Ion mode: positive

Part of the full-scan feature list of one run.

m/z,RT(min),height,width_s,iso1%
600.515,15.59,1.5e2,8,-
606.573,15.62,1.6e2,31,-
518.456,15.64,1.8e2,36,-
523.487,15.64,1.7e2,56,-
468.432,15.64,1.7e2,5,44
574.514,15.65,1.9e2,27,-
509.472,15.66,1.5e2,50,-
614.495,15.67,2.0e2,5,-
558.485,15.69,1.5e2,30,-
524.500,15.71,3.3e2,81,-
546.486,15.73,2.2e2,59,-
536.501,15.74,3.3e2,87,-
560.504,15.74,2.3e2,5,-
526.516,15.74,2.0e2,58,-
512.501,15.74,1.9e2,65,-
525.501,15.76,1.5e2,35,-
548.500,15.77,3.1e2,89,-
594.577,15.77,1.9e2,6,-
562.515,15.78,3.0e2,78,-
534.485,15.78,2.9e2,80,53
532.470,15.78,2.1e2,31,-
468.437,15.78,1.5e2,25,-
538.516,15.79,3.3e2,43,-
540.530,15.79,2.5e2,57,-
574.514,15.79,2.3e2,31,59
588.527,15.79,2.1e2,110,-
579.544,15.79,1.6e2,11,-
522.486,15.80,3.4e2,87,-
484.370,15.80,2.0e2,8,-
395.213,15.80,1.8e2,9,29
600.527,15.80,1.8e2,11,-
544.470,15.80,1.5e2,12,-
552.529,15.81,3.1e2,126,54
537.502,15.81,1.9e2,46,-
563.516,15.81,1.7e2,31,-
539.519,15.81,1.6e2,51,-
478.424,15.81,1.5e2,22,-
551.516,15.83,1.9e2,22,-
572.496,15.83,1.6e2,9,-
558.482,15.83,1.5e2,13,-
408.921,15.84,1.6e2,6,-
658.492,15.84,1.5e2,11,-
482.451,15.85,2.2e2,4,-
510.485,15.86,3.1e2,73,-
498.486,15.86,1.8e2,39,-
550.516,15.86,3.5e2,74,-
560.499,15.86,2.2e2,94,-
602.543,15.88,2.0e2,73,61
564.530,15.90,3.5e2,121,-
614.501,15.90,2.4e2,12,-
492.439,15.90,1.8e2,31,-
586.507,15.90,1.7e2,28,-
549.501,15.90,1.7e2,29,-
556.448,15.90,1.6e2,14,-
551.521,15.90,1.6e2,4,-
575.510,15.90,1.5e2,18,-
531.403,15.91,3.2e2,8,-
576.529,15.91,3.0e2,51,-
570.458,15.92,2.2e2,53,-
600.516,15.95,1.7e2,5,-
567.547,15.95,1.6e2,48,-
528.408,15.96,2.2e2,56,-
614.506,15.97,2.4e2,3,-
554.544,15.97,2.3e2,23,-
518.450,15.97,1.8e2,5,-
551.515,15.97,1.8e2,15,-
565.532,15.97,1.7e2,41,-
532.466,15.97,1.8e2,11,-
620.588,15.97,1.8e2,31,-
284.290,15.98,2.4e2,8,-
546.482,16.00,1.8e2,61,-
518.451,16.01,1.6e2,29,-
622.601,16.02,1.6e2,43,-
310.301,16.02,1.0e3,8,-
311.309,16.02,3.1e2,8,-
578.544,16.02,3.0e2,111,54
526.415,16.02,1.7e2,59,-
554.545,16.05,2.1e2,22,-
537.493,16.05,1.6e2,11,-
538.512,16.07,2.9e2,40,-
590.543,16.07,2.7e2,130,-
634.602,16.07,1.6e2,56,-
563.508,16.07,1.6e2,6,-
566.544,16.08,3.0e2,143,-
568.559,16.08,2.1e2,48,-
401.279,16.08,1.5e2,44,-
577.530,16.09,1.6e2,48,-
549.496,16.09,1.6e2,15,-
531.417,16.10,1.6e2,14,-
440.353,16.12,2.2e2,32,-
551.509,16.12,1.5e2,4,-
523.480,16.12,1.5e2,11,-
454.368,16.14,1.7e2,7,-
614.498,16.17,2.4e2,13,-
604.558,16.17,2.2e2,91,57
532.461,16.17,1.6e2,9,-
336.318,16.18,3.2e2,6,28
582.574,16.19,1.5e2,28,-
496.464,16.19,2.0e2,15,-
570.452,16.20,2.1e2,19,54
636.610,16.20,1.5e2,14,-
580.559,16.22,2.5e2,91,-
574.505,16.22,2.1e2,6,-
616.557,16.22,1.7e2,52,48
482.423,16.23,2.3e2,8,-
593.559,16.23,1.6e2,25,-
614.496,16.24,2.2e2,4,-
565.527,16.24,1.5e2,26,-
618.572,16.24,2.0e2,53,51
526.419,16.24,1.7e2,5,-
551.509,16.24,1.6e2,9,-
572.452,16.25,2.2e2,6,-
628.176,16.26,2.3e2,4,-
537.500,16.27,1.5e2,16,-
606.264,16.30,1.9e3,8,-
607.233,16.30,8.2e3,3,-
582.573,16.30,1.5e2,16,-
621.255,16.31,1.5e2,5,-
689.263,16.31,1.5e2,6,47
608.270,16.32,6.8e3,5,-
1213.533,16.32,6.0e3,4,70
609.286,16.32,1.7e3,6,20
607.982,16.32,9.1e2,3,-
655.257,16.32,8.7e2,5,47
639.262,16.32,8.5e2,5,46
607.862,16.32,7.2e2,4,-
1212.522,16.32,7.0e2,5,-
623.268,16.32,3.7e2,5,45
622.263,16.32,2.9e2,5,-
1235.512,16.32,2.4e2,4,81
638.259,16.32,2.2e2,5,-
1245.515,16.32,1.7e2,4,72
671.251,16.33,2.5e2,6,50
673.266,16.33,2.4e2,5,40
1261.512,16.33,2.1e2,4,78
1229.526,16.33,1.9e2,5,75
920.666,16.33,1.7e2,7,-
606.574,16.34,2.8e2,50,-
876.633,16.35,1.9e2,6,60
926.552,16.37,4.7e2,5,56
931.507,16.38,1.8e2,5,-
537.491,16.38,1.5e2,10,-
832.610,16.40,2.2e2,6,57
608.585,16.40,1.9e2,9,-
551.517,16.40,1.5e2,10,-
832.602,16.41,2.4e2,7,53
554.544,16.41,1.7e2,38,-
549.492,16.41,1.5e2,15,-
788.582,16.43,3.0e2,8,51
454.369,16.44,1.6e2,9,-
574.507,16.45,1.7e2,8,-
496.459,16.46,1.5e2,4,-
618.575,16.47,1.9e2,25,-
749.517,16.47,1.5e2,8,-
744.558,16.48,3.7e2,8,49
700.538,16.49,4.3e2,8,-
600.494,16.49,1.7e2,7,-
468.394,16.50,1.8e2,7,-
506.453,16.50,1.5e2,38,-
586.486,16.51,1.6e2,5,-
401.279,16.51,1.6e2,28,-
101.069,16.51,4.4e2,124,-
701.542,16.51,2.1e2,6,-
482.418,16.53,2.0e2,4,-
656.516,16.54,4.3e2,7,45
614.494,16.54,2.4e2,26,-
617.455,16.54,1.5e2,6,-
670.563,16.56,1.6e2,14,-
593.548,16.56,1.6e2,5,-
612.491,16.57,4.5e2,6,46
610.166,16.57,1.4e3,9,61
667.177,16.57,1.2e3,4,-
570.449,16.57,1.9e2,4,-
668.182,16.58,1.0e3,4,-
669.181,16.58,8.2e2,4,-
670.182,16.58,5.8e2,5,34
700.174,16.58,2.9e2,4,48
624.183,16.58,2.1e2,8,62
613.164,16.59,2.7e2,5,75
569.464,16.59,1.8e2,7,-
526.418,16.59,1.6e2,25,-
454.371,16.60,1.7e2,5,-
524.459,16.61,3.8e2,4,-
573.430,16.61,1.7e2,5,-
480.425,16.63,2.3e2,17,-
529.400,16.63,2.1e2,6,-
485.371,16.64,1.9e2,17,41
396.327,16.65,1.6e2,32,-
803.518,16.66,2.6e2,4,56
600.491,16.66,1.7e2,7,-
391.270,16.67,1.8e3,4,36
413.258,16.67,5.0e2,4,35
149.022,16.67,4.7e2,4,-
279.155,16.67,2.6e2,4,-
468.401,16.67,1.7e2,5,-
441.349,16.67,1.5e2,16,-
393.291,16.68,2.7e2,5,-
167.033,16.68,1.6e2,5,-
622.600,16.68,1.7e2,31,-
371.303,16.69,2.6e2,5,-
656.536,16.69,1.7e2,5,-
496.459,16.70,1.5e2,2,-
620.592,16.72,2.1e2,6,-
538.504,16.73,2.4e2,3,-
572.450,16.74,2.1e2,8,-
454.378,16.74,1.7e2,10,-
620.587,16.75,2.0e2,43,-
482.417,16.76,2.2e2,5,-
593.553,16.76,1.7e2,7,-
554.537,16.77,1.7e2,4,-
496.464,16.77,1.5e2,5,-
573.455,16.78,1.6e2,7,-
570.450,16.79,2.0e2,4,-
586.481,16.79,1.8e2,2,-
656.543,16.79,1.7e2,6,-
549.490,16.79,1.5e2,3,-
524.493,16.80,2.1e2,7,-
646.603,16.80,1.5e2,33,-
536.501,16.81,2.0e2,12,-
570.456,16.82,2.1e2,9,-
574.509,16.82,1.7e2,29,-
526.416,16.82,1.5e2,10,-
608.580,16.83,1.9e2,6,-
563.493,16.83,1.7e2,4,-
607.561,16.84,1.6e2,7,-
594.573,16.85,2.5e2,68,-
536.150,16.86,1.2e3,6,54
658.498,16.86,2.0e2,21,64
596.583,16.87,1.6e2,4,-
614.495,16.89,2.4e2,6,-
528.405,16.89,2.3e2,24,-
572.451,16.92,2.1e2,7,-
769.461,16.95,1.2e3,5,47
778.519,16.95,9.1e2,4,46
743.410,16.95,3.2e2,5,-
785.435,16.95,3.0e2,4,60
808.524,16.95,2.7e2,5,-
815.505,16.95,2.0e2,4,60
752.473,16.95,1.9e2,4,-
789.450,16.95,1.7e2,4,-
648.612,16.95,1.6e2,20,-
560.496,16.95,1.6e2,9,-
732.439,16.95,1.5e2,5,-
847.542,16.95,1.5e2,3,-
764.507,16.95,5.1e3,4,44
738.454,16.95,7.7e2,4,49
586.444,16.95,5.4e2,4,-
698.426,16.95,4.6e2,4,41
834.546,16.95,4.6e2,3,55
1510.972,16.95,3.7e2,3,92
790.510,16.95,3.3e2,3,53
658.398,16.95,3.1e2,4,-
760.424,16.95,2.5e2,4,58
703.390,16.95,2.4e2,4,-
792.535,16.95,2.3e2,4,48
1516.931,16.95,2.1e2,3,65
848.554,16.95,2.0e2,4,-
747.481,16.95,2.0e2,4,-
800.454,16.95,1.9e2,3,52
587.457,16.95,1.9e2,3,-
712.435,16.95,1.5e2,4,-
765.507,16.96,2.2e3,4,32
720.394,16.96,3.2e2,4,50
663.374,16.97,1.7e2,5,42
744.414,16.97,1.5e2,5,-
593.559,16.97,1.5e2,9,-
1084.798,16.98,1.9e2,2,60
702.192,16.99,1.8e2,4,-
340.350,17.00,2.6e2,4,-
510.482,17.00,1.7e2,29,-
339.335,17.01,1.4e3,6,-
675.654,17.01,1.0e3,3,57
338.782,17.01,2.8e2,3,-
563.481,17.01,2.0e2,7,-
321.310,17.01,1.7e2,5,-
338.315,17.01,2.5e3,4,-
658.487,17.01,1.6e2,5,-
228.193,17.02,2.5e2,4,-
656.542,17.02,1.9e2,3,-
391.282,17.02,1.9e2,17,-
954.581,17.03,2.1e2,8,64
582.575,17.03,1.8e2,4,-
556.437,17.03,1.5e2,11,-
454.391,17.04,2.8e2,4,-
580.553,17.04,2.5e2,6,-
605.548,17.04,1.5e2,8,-
612.505,17.05,1.6e2,11,-
565.527,17.05,1.6e2,27,-
662.635,17.05,1.5e2,7,-
618.570,17.06,2.4e2,26,-
565.517,17.06,1.7e2,5,-
560.491,17.06,1.7e2,6,-
660.608,17.06,1.6e2,7,-
616.557,17.06,1.8e2,26,51
758.198,17.06,1.8e2,15,67
563.512,17.06,1.6e2,4,-
592.560,17.07,2.8e2,88,58
570.453,17.07,2.3e2,29,-
626.548,17.07,1.6e2,6,-
524.496,17.08,2.5e2,26,-
478.422,17.08,1.5e2,24,-
528.404,17.09,2.6e2,52,-
538.514,17.09,2.6e2,4,54
634.601,17.09,2.2e2,44,47
554.541,17.09,1.8e2,46,-
549.496,17.09,1.6e2,9,-
660.618,17.09,1.5e2,12,-
603.527,17.09,1.5e2,9,-
632.584,17.10,2.3e2,49,-
636.611,17.10,2.0e2,36,-
656.552,17.10,2.0e2,11,65
642.557,17.10,1.6e2,12,-
581.562,17.10,1.5e2,32,-
590.546,17.11,2.6e2,9,-
646.598,17.11,2.0e2,26,-
586.483,17.11,1.9e2,8,-
556.448,17.11,1.7e2,6,-
452.398,17.11,1.6e2,56,-
571.460,17.11,1.5e2,7,-
542.429,17.11,1.5e2,3,-
624.611,17.11,1.5e2,6,-
532.466,17.11,1.5e2,18,-
484.374,17.12,2.9e2,114,-
618.570,17.12,2.4e2,21,53
574.507,17.12,2.0e2,16,-
535.478,17.12,1.6e2,13,-
537.493,17.12,1.6e2,9,-
536.498,17.12,2.6e2,60,-
568.556,17.12,1.9e2,45,-
496.462,17.12,1.8e2,24,-
498.389,17.12,1.7e2,37,-
440.355,17.13,2.9e2,4,-
582.569,17.13,2.2e2,29,50
602.538,17.13,2.0e2,51,-
579.542,17.13,1.5e2,17,-
560.496,17.14,1.9e2,25,-
615.500,17.14,1.9e2,15,-
604.555,17.15,2.8e2,43,-
562.512,17.15,2.5e2,45,-
551.510,17.15,2.0e2,40,-
628.531,17.15,1.7e2,10,-
658.496,17.15,1.7e2,16,54
608.585,17.16,2.7e2,52,-
538.508,17.16,2.6e2,5,-
565.527,17.16,1.5e2,9,-
510.483,17.17,2.2e2,32,50
577.523,17.17,1.5e2,31,-
526.418,17.17,2.0e2,34,-
572.455,17.18,2.6e2,20,-
482.418,17.18,2.5e2,3,-
438.380,17.18,1.7e2,50,-
549.487,17.18,1.6e2,3,-
419.311,17.19,2.4e2,15,-
634.601,17.19,2.1e2,8,-
600.499,17.19,2.1e2,14,-
612.516,17.20,1.8e2,9,-
498.385,17.20,1.6e2,6,-
526.518,17.20,1.5e2,39,-
424.358,17.20,1.5e2,44,-
764.510,17.21,5.9e2,6,43
763.493,17.21,5.5e2,6,-
663.437,17.21,3.0e2,6,51
445.310,17.21,1.7e2,13,-
563.506,17.21,1.6e2,6,-
750.500,17.22,3.1e2,6,65
708.492,17.22,2.3e2,6,52
694.481,17.22,2.3e2,7,59
592.558,17.23,2.8e2,40,56
614.497,17.23,2.7e2,21,64
596.584,17.23,2.1e2,31,-
508.467,17.23,2.1e2,40,-
630.569,17.23,2.0e2,8,-
586.479,17.23,1.9e2,4,-
662.625,17.23,1.7e2,23,-
532.469,17.23,1.6e2,6,-
550.513,17.23,2.9e2,85,-
606.571,17.23,2.8e2,66,-
468.404,17.23,2.0e2,8,-
496.459,17.23,1.9e2,5,-
656.554,17.23,1.8e2,11,-
401.279,17.23,1.8e2,37,34
631.553,17.23,1.5e2,5,-
674.620,17.23,1.5e2,9,-
581.554,17.23,1.5e2,7,-
549.493,17.24,1.5e2,11,-
506.450,17.26,2.0e2,33,-
540.529,17.26,1.8e2,23,-
526.411,17.26,1.5e2,5,-
632.586,17.27,2.1e2,15,-
520.467,17.27,1.9e2,17,-
610.601,17.27,1.7e2,11,-
670.577,17.27,1.5e2,7,-
440.354,17.28,2.9e2,29,-
538.511,17.28,2.7e2,37,-
605.548,17.28,1.7e2,6,-
571.455,17.28,1.6e2,18,-
640.564,17.28,1.6e2,4,-
644.583,17.28,1.5e2,18,-
622.598,17.29,2.4e2,46,-
648.614,17.29,2.2e2,46,-
